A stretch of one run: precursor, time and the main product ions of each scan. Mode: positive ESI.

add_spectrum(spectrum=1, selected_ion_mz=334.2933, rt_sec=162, m_z=[132.091,176.122,194.145,334.293], i=[500,500,1000,1000])

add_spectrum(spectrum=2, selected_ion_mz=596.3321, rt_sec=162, m_z=[184.074,596.336], i=[1000,181])

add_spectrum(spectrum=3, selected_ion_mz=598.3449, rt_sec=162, m_z=[184.070,185.071,185.084,539.286,598.342], i=[1000,62,62,62,94])

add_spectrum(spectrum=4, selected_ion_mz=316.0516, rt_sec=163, m_z=[80.948,100.077,114.054,119.032,136.071,256.100,258.097,269.125], i=[370,185,185,185,1000,370,185,185])

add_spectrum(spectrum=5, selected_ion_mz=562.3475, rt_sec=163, m_z=[124.067,124.076,162.949,184.069,296.085,341.294,341.310,395.315,421.333,426.358], i=[200,400,200,200,200,400,400,400,1000,400])

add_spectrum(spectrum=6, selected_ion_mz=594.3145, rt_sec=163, m_z=[146.983,184.076,384.218,411.244,411.267,489.238,535.231,535.270,572.342,594.306], i=[397,1000,132,265,265,132,397,265,132,530])

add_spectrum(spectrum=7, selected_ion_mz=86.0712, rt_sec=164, m_z=[56.051], i=[1000])

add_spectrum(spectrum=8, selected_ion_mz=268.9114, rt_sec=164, m_z=[136.061,137.064], i=[848,1000])

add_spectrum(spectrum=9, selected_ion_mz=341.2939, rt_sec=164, m_z=[44.050,114.067,136.061,137.049,137.063,228.110,243.173,244.118,268.197,268.213], i=[250,1000,500,250,250,250,250,250,750,500])

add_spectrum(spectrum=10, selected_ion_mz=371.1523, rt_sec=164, m_z=[60.079,111.044,114.063,129.056,136.031,136.046,136.056,258.094,266.992,268.259], i=[107,107,107,322,107,322,430,107,107,1000])

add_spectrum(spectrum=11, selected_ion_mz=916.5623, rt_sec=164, m_z=[133.076,177.112,726.592,800.462,899.502,899.544,899.582,916.566], i=[76,76,76,76,152,304,228,1000])

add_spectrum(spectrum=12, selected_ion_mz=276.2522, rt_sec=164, m_z=[114.069,145.044,184.200,248.075], i=[500,500,1000,500])

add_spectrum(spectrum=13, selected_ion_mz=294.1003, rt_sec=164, m_z=[114.061,136.066,162.080], i=[146,729,1000])

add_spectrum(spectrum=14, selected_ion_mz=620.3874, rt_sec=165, m_z=[184.063,184.078,290.067,340.124,574.300,620.382,620.396], i=[611,1000,123,123,246,491,491])

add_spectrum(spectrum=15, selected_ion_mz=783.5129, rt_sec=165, m_z=[184.070,666.448,666.485,723.293,723.527,724.446,724.476,725.539,725.566], i=[192,96,96,96,288,96,192,1000,515])

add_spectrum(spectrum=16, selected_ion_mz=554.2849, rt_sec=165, m_z=[57.034,91.051,103.032,103.043,413.273,554.286], i=[65,65,65,97,1000,65])

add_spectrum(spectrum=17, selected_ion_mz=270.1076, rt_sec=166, m_z=[55.017,57.034,69.037,73.028,120.036,136.061,137.061,138.071], i=[45,45,45,45,45,1000,585,198])

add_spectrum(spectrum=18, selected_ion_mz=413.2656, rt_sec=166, m_z=[57.031,67.050,79.054,81.067,85.032,91.043,93.068,103.033,103.042,117.066], i=[333,333,667,333,667,333,667,667,333,1000])

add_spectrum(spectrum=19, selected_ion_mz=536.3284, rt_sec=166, m_z=[147.058,184.074,281.034,281.067,340.998,395.298,395.318,395.335,415.017,503.089], i=[101,1000,303,202,101,202,404,202,101,101])

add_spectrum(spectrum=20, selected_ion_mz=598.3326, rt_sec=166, m_z=[86.096,184.074,222.084,222.099,226.081,268.093,327.097,340.112,340.124,440.217], i=[56,1000,84,139,56,84,111,84,139,84])

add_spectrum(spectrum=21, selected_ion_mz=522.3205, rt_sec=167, m_z=[104.110,184.070], i=[45,1000])

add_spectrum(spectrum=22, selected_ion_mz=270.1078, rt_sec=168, m_z=[136.059,137.063,138.068], i=[1000,396,295])

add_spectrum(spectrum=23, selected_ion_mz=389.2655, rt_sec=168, m_z=[45.034,57.033,57.068,91.051,95.080,103.039,105.070,114.064,119.084,136.054], i=[500,500,500,1000,500,1000,500,500,500,1000])

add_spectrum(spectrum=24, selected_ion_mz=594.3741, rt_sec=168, m_z=[184.080,551.230,594.378], i=[1000,99,567])

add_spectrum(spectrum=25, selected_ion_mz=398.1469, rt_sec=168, m_z=[60.082,85.028,97.030,136.061,144.101,237.219,339.252], i=[114,1000,44,588,55,55,61])

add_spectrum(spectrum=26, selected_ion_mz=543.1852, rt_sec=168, m_z=[136.063,184.082,276.076,350.136,390.124,408.096,408.124,543.186], i=[925,225,112,112,225,225,1000,112])

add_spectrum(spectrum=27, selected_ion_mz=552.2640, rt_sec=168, m_z=[104.102,136.054,164.011,164.016,184.074,411.238,441.214,506.271,509.231,552.256], i=[139,139,277,139,277,277,277,277,277,1000])

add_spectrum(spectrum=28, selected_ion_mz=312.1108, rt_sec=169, m_z=[99.026,136.066], i=[214,1000])

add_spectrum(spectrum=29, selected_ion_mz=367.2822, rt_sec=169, m_z=[55.054,57.030,67.053,81.068,83.086,95.081,97.103,109.101,121.100,135.114], i=[1000,500,1000,1000,1000,1000,1000,1000,1000,1000])

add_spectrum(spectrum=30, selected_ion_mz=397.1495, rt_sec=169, m_z=[69.026,69.033,85.025,97.026,109.107,136.061,210.188,219.179], i=[59,59,59,59,59,1000,348,178])

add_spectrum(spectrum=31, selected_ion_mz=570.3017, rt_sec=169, m_z=[86.099,89.059,104.104,133.089,177.114,184.074,222.093,340.117,371.216,371.249], i=[79,79,238,159,79,1000,238,159,159,159])

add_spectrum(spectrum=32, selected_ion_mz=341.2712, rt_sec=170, m_z=[57.072,85.024,85.109,95.084,114.066], i=[250,250,250,250,1000])

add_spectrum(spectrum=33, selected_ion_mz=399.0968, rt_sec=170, m_z=[60.083,61.089,85.029,86.034,136.064,137.063,144.103,238.224,340.249,340.264], i=[195,44,1000,193,162,137,66,66,110,66])

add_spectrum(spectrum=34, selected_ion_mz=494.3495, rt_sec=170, m_z=[44.051,86.092,104.107,136.064,184.074,240.098,322.359,353.269,466.305,476.302], i=[47,47,317,47,1000,95,142,142,95,95])

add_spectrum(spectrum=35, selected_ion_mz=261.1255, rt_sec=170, m_z=[79.050,81.072,88.020,116.012,116.055,146.058,158.098,158.121,244.101], i=[333,667,333,333,1000,333,1000,333,333])

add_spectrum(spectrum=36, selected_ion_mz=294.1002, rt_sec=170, m_z=[113.039,136.061,162.079,178.075], i=[100,1000,167,67])

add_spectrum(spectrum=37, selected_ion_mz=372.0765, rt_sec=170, m_z=[60.079,81.072,85.028,136.063,144.102,313.241], i=[118,48,1000,481,48,98])

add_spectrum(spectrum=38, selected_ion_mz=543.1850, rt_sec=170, m_z=[136.064,184.070,185.073,276.081,390.099,390.138,408.130,522.345,543.186], i=[537,322,107,215,107,215,1000,107,215])

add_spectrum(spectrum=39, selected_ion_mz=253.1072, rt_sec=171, m_z=[69.033,83.082,87.019,87.037,95.081,113.042,141.059], i=[1000,250,250,250,250,750,250])

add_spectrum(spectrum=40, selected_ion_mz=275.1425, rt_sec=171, m_z=[83.082,84.043,84.081,96.923,114.132,126.124,129.077,144.007,172.124,172.137], i=[500,500,500,500,500,500,500,500,1000,500])

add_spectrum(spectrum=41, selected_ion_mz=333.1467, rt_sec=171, m_z=[93.075,97.005,97.016,98.989,114.072,116.015,123.070,155.045,198.091,230.141], i=[500,500,500,500,1000,500,500,1000,1000,1000])

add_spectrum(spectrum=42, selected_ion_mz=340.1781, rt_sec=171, m_z=[57.027,67.051,69.032,69.070,70.061,87.048,88.078,106.088,218.109,248.038], i=[333,333,333,667,333,667,667,1000,1000,1000])

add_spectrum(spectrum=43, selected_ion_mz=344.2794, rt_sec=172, m_z=[72.081,85.029,98.984,109.101,215.075,252.073,252.095,252.140,256.094,327.084], i=[333,1000,333,1000,333,333,1000,333,333,333])

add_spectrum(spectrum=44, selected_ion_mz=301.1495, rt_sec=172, m_z=[70.064,84.056,98.060,124.081,136.077,136.087,151.095,152.080,169.103,169.116], i=[500,1000,750,500,250,500,500,500,500,500])

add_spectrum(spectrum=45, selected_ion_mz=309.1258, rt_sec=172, m_z=[59.059,91.054,100.037,128.051,136.072,137.048,139.087,146.067,164.049,174.056], i=[157,332,209,1000,209,105,105,209,105,352])

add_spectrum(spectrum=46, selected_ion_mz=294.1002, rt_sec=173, m_z=[73.027,113.034,135.061,136.063,137.066,162.068,162.082], i=[70,70,70,1000,70,140,279])

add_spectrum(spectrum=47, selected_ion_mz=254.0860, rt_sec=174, m_z=[70.060,88.078,91.052,93.034,106.088,107.062,114.064,137.048,154.067,226.096], i=[500,1000,500,500,1000,500,500,500,500,500])

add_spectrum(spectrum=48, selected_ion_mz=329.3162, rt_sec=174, m_z=[70.071,81.066,91.052,93.068,94.064,98.980,105.066,133.097,268.264,269.047], i=[333,333,667,1000,333,667,333,667,1000,667])

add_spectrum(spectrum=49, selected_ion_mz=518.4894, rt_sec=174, m_z=[184.065,262.240,500.445,500.495], i=[1000,1000,1000,1000])

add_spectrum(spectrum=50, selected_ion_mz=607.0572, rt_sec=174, m_z=[59.048,104.104,184.074,340.031,389.051,604.518], i=[250,500,1000,250,250,500])

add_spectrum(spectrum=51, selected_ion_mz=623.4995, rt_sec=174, m_z=[184.067,184.082,623.498], i=[667,333,1000])

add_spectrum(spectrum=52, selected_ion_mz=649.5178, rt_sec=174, m_z=[136.054,184.074], i=[250,1000])

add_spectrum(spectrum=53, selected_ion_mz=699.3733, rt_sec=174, m_z=[184.071,640.432], i=[1000,118])

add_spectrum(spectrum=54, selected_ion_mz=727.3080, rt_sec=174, m_z=[184.072,185.065,186.072,543.488,668.467,668.503,705.569,705.591,709.549,709.587], i=[995,99,149,99,149,248,558,1000,385,149])

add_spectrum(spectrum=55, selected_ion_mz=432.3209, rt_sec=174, m_z=[60.079,80.946,86.096,89.056,119.089,124.995,184.063,184.080,184.092,432.322], i=[78,156,313,78,156,235,235,391,156,1000])

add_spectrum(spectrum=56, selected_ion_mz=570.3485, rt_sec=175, m_z=[86.093,104.110,177.110,184.068,185.078,371.230,552.325,552.352,570.350], i=[74,314,74,1000,74,74,111,111,277])

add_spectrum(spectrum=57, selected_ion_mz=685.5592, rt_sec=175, m_z=[184.072,502.505,626.483], i=[1000,65,77])

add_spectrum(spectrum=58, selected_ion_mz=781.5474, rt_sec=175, m_z=[184.078,262.051,666.488,725.512,725.523,725.554,725.592,781.550], i=[55,1000,82,55,55,82,55,163])

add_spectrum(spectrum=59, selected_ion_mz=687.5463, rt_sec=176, m_z=[184.070,185.078,628.514,687.540], i=[1000,55,55,235])

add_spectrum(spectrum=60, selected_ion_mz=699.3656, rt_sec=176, m_z=[86.092,184.072,612.469,640.467,671.514,671.569,689.542,689.587], i=[43,1000,43,43,43,43,328,213])

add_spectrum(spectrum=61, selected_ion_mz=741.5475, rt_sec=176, m_z=[86.100,162.944,184.086,558.429,558.472,558.495,682.479,723.519,723.572,739.240], i=[73,73,73,73,145,145,1000,73,73,73])

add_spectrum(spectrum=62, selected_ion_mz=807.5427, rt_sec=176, m_z=[184.061,262.044,288.043,288.057,730.441,749.507,789.550,807.538], i=[60,60,120,60,60,60,1000,238])

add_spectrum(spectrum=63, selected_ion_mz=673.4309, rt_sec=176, m_z=[184.074], i=[1000])

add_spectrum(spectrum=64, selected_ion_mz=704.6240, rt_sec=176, m_z=[184.073,185.077], i=[1000,94])

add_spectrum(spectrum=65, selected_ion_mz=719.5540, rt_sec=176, m_z=[184.074,185.077,704.591], i=[1000,91,326])

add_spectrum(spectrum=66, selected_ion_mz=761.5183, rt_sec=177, m_z=[86.094,104.110,184.073,185.075,666.464,703.551,703.596,761.517], i=[17,17,328,46,17,17,17,1000])

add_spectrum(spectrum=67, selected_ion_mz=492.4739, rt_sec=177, m_z=[86.098,104.106,184.073,184.084,252.218,338.334,474.439,474.467,480.331,480.359], i=[333,667,1000,333,333,667,667,667,667,1000])

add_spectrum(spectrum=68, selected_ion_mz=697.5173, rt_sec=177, m_z=[184.076,638.429,638.500,657.490,657.544,675.505,675.520,675.545], i=[1000,223,121,61,91,90,300,232])

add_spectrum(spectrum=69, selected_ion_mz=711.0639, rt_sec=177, m_z=[336.042,336.058,338.047,340.052,340.078,389.051,391.047,393.047,444.061,446.042], i=[396,533,783,495,297,788,1000,495,604,495])

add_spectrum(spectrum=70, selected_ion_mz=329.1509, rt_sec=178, m_z=[79.052,91.051,93.068,98.980,105.072,131.077,133.101,151.109,168.145,184.082], i=[200,200,1000,400,200,200,800,400,200,400])

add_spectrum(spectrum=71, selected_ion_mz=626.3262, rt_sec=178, m_z=[95.081,104.107,112.891,149.136,184.061,203.188,339.288,340.303,362.068,362.084], i=[1000,1000,500,500,500,1000,1000,1000,1000,1000])

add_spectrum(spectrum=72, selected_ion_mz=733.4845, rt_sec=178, m_z=[184.072,185.079,186.074,186.087,715.570,733.491], i=[1000,209,139,70,70,886])

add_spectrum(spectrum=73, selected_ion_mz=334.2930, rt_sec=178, m_z=[60.042,67.049,90.058,95.083,119.029,121.052,246.028,250.234,316.122,316.275], i=[1000,500,1000,500,500,500,500,500,500,1000])

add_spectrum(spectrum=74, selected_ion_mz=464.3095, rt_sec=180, m_z=[44.045,112.892,112.901,123.116,266.283,292.297,310.311,446.276,446.294,464.305], i=[154,308,308,154,154,615,769,461,461,1000])

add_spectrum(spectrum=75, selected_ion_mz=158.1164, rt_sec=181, m_z=[55.051,58.061,70.067,72.076,77.033,77.042,84.081,114.067,130.056,130.073], i=[200,200,600,200,400,200,200,400,800,1000])

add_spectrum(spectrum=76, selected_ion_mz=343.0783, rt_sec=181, m_z=[85.029,184.086,237.057,240.228,255.065,264.262,283.064,297.075,301.066,301.080], i=[1000,500,500,500,500,1000,500,500,1000,500])

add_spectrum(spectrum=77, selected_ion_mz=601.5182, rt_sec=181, m_z=[79.053,81.066,85.103,95.080,95.088,262.044,313.276,362.074,578.440,601.512], i=[143,143,143,143,143,571,286,286,286,1000])

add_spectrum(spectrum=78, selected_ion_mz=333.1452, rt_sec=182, m_z=[88.076,98.919,123.075,127.059,140.032,155.042,198.099,211.188,230.137,270.173], i=[1000,1000,1000,1000,1000,1000,1000,1000,1000,1000])

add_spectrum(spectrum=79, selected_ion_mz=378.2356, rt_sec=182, m_z=[72.079,72.083,86.088,120.086,188.071,213.050,219.146,226.071,269.088,301.076], i=[461,154,154,1000,154,154,461,154,308,308])

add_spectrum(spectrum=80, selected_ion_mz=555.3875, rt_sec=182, m_z=[104.103,179.042,184.073,185.071,264.272,287.042,287.057,340.042,395.042,414.282], i=[75,149,1000,75,149,149,75,75,75,75])

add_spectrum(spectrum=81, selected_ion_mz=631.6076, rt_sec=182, m_z=[492.464,631.612], i=[194,1000])

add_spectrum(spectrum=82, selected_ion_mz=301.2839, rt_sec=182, m_z=[57.039,70.061,84.052,97.074,124.086,141.111,152.082,169.102,169.109,240.231], i=[500,1000,1000,500,500,500,1000,1000,500,1000])

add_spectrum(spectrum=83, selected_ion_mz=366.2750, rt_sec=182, m_z=[95.080,110.067,110.075,156.064,177.045], i=[333,1000,333,333,333])

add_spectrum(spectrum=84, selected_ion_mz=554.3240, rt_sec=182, m_z=[71.039,86.098,104.107,119.082,179.051,184.071,340.055,391.052,413.296,413.333], i=[333,333,1000,333,667,667,667,667,1000,667])

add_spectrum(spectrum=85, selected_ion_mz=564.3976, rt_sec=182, m_z=[104.107,133.085,184.071,184.082,272.801,503.193,546.263,546.362,546.391,564.393], i=[1000,190,570,380,190,190,190,190,380,760])

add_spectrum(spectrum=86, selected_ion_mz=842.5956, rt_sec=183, m_z=[184.071,262.238,488.475,500.461,500.480,500.505,518.466,518.501,717.534,717.579], i=[500,500,500,500,1000,1000,500,1000,1000,1000])

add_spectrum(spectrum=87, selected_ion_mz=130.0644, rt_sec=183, m_z=[51.025,70.068,77.039,102.044,103.060,128.043], i=[141,71,1000,71,528,71])

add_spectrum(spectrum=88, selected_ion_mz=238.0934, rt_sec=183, m_z=[60.055,93.072,103.050,120.088,150.064,163.060,165.062,166.082,175.061,192.081], i=[132,88,88,1000,132,132,675,132,132,465])

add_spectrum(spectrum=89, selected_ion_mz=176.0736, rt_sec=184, m_z=[44.980,53.037,55.056,56.052,58.993,61.012,72.085,87.020,87.031,130.065], i=[333,333,667,667,1000,333,667,667,1000,667])

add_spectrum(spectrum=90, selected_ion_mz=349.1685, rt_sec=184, m_z=[57.068,122.072,144.041,206.127], i=[113,1000,225,450])

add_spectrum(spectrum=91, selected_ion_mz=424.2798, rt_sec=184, m_z=[44.046,252.278,252.292,270.265,270.286,350.251,406.284], i=[126,1000,253,126,253,126,126])

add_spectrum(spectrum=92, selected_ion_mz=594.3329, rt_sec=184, m_z=[86.099,104.103,166.055,184.070,266.102,550.310,550.326,568.298,568.342,594.341], i=[105,210,105,525,210,315,210,315,928,1000])

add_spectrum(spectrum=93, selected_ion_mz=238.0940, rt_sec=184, m_z=[103.055,105.049,120.082,122.073,150.071,152.068,164.058,165.075,175.072,192.091], i=[96,96,1000,144,144,96,96,366,144,299])

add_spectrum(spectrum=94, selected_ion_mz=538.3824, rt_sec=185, m_z=[104.104,124.996,184.074,184.899,185.082,186.078,264.260,264.278,520.375,538.380], i=[1000,57,595,57,57,57,57,57,230,576])

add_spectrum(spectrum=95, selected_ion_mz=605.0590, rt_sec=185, m_z=[71.037,95.089,104.104,137.130,181.021,184.076,200.097,203.006,286.046,587.281], i=[333,333,1000,333,333,667,333,333,667,667])

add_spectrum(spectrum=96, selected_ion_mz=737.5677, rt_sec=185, m_z=[184.071,317.143,317.160,506.344,506.369,719.375,737.561], i=[636,127,382,127,127,127,1000])

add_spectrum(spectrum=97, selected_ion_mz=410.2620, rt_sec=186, m_z=[44.050,84.077,142.026,150.057,238.257,256.247,256.276,392.228,410.267], i=[357,119,119,119,1000,119,119,119,119])

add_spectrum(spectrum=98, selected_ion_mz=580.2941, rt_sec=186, m_z=[104.106,184.070,441.226,522.325,522.361,524.331,544.274,562.274,562.301,562.324], i=[1000,376,75,150,75,75,75,75,75,75])

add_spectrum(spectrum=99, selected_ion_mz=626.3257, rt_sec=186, m_z=[67.051,86.097,91.056,266.082,284.994,339.301,340.277,344.078,362.079,626.332], i=[40,80,80,80,80,121,80,249,755,1000])

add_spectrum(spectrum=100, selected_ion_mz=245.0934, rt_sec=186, m_z=[57.985,58.990,76.036,86.009,86.985,113.034,116.015,142.068,144.010,162.018], i=[233,156,78,156,156,233,1000,156,156,156])

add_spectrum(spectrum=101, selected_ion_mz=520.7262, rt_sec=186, m_z=[86.094,104.104,184.070,264.258,264.271,502.317], i=[99,838,1000,58,88,263])

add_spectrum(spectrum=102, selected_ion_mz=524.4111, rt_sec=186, m_z=[86.095,104.109,105.106,184.074,185.078,186.078,506.356], i=[46,844,100,1000,117,102,256])

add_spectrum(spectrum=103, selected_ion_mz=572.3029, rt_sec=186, m_z=[104.102,184.069,184.080,185.069,262.042,340.690,362.071,524.338,524.363,524.389], i=[529,353,529,177,529,177,177,353,1000,353])

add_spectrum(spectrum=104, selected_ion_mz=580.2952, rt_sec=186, m_z=[104.106,112.892,112.903,184.067,242.026,488.275,522.364,544.307,544.349,562.141], i=[1000,79,79,158,158,79,238,79,79,79])

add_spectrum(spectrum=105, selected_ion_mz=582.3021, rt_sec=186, m_z=[104.104,112.886,184.078,244.015,521.151,522.345,524.260,564.275,564.312,582.309], i=[792,158,158,158,158,158,158,317,317,1000])

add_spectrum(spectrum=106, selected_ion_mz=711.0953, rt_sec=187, m_z=[336.055,338.052,340.047,389.034,389.048,391.041,393.036,393.053,444.052,446.062], i=[1000,801,440,440,352,893,352,438,656,440])

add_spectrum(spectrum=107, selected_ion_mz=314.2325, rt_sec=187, m_z=[85.023,85.033,128.056,146.090,164.054,174.062,177.105,199.077,242.930,268.096], i=[1000,667,667,333,333,333,333,333,333,333])

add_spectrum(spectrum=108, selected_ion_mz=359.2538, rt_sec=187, m_z=[67.054,81.068,85.042,86.092,95.085,266.054,313.112,342.105], i=[1000,1000,1000,1000,1000,1000,1000,1000])

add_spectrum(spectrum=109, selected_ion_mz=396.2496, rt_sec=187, m_z=[120.083,224.236,242.254], i=[250,1000,250])

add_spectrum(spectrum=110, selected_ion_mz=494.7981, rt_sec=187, m_z=[86.096,104.104,184.072,476.311], i=[77,617,1000,109])

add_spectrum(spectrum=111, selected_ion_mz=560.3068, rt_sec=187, m_z=[104.107,184.071,324.750,463.212,501.215,501.240], i=[667,333,333,333,333,1000])

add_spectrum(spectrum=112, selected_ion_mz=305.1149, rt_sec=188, m_z=[85.061,95.052,99.024,104.050,104.061,116.015,127.019,153.031,170.064,170.077], i=[667,667,333,333,333,333,1000,667,1000,667])

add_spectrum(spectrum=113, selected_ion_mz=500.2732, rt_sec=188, m_z=[44.051,91.058,104.102,121.102,145.109,185.077,313.276,326.716,359.250,482.347], i=[1000,333,333,333,667,333,333,333,1000,667])

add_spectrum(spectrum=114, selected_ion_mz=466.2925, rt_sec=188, m_z=[55.055,104.113,184.070,294.313,312.309,325.262,392.284,448.276,466.287], i=[250,500,1000,250,250,500,250,500,500])

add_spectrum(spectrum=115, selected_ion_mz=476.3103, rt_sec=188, m_z=[86.094,133.081,163.010,181.027,184.069,335.244,417.242,417.270,433.213,476.314], i=[110,110,110,110,220,331,220,110,110,1000])

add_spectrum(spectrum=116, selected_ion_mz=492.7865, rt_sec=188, m_z=[104.107,184.076,264.260,474.280,474.307,482.341,482.369], i=[1000,538,83,83,83,83,83])

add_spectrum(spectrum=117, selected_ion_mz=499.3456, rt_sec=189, m_z=[60.083,104.103,105.113,106.105,184.070,186.070,478.334,481.329,496.341,499.339], i=[128,462,128,128,1000,128,320,256,966,319])

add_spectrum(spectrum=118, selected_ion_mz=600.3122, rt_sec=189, m_z=[86.095,184.067,266.098,288.041,313.276,314.274,344.078,344.093,362.084,364.095], i=[107,107,107,107,160,107,214,107,1000,107])

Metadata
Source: Homo sapiens
Mass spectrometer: ABI Sciex 6600 TripleTOF
Study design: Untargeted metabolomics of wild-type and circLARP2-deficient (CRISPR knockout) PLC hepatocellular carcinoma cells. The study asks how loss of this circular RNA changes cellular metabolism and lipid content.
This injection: material: Cultured cells; strain: PLC/PRF/5 (PLC) hepatocellular carcinoma cell line; genotype: wild type; chromatography: HILIC; ACQUITY UPLC BEH Amide (100 x 2.1mm,1.7um)
Dataset: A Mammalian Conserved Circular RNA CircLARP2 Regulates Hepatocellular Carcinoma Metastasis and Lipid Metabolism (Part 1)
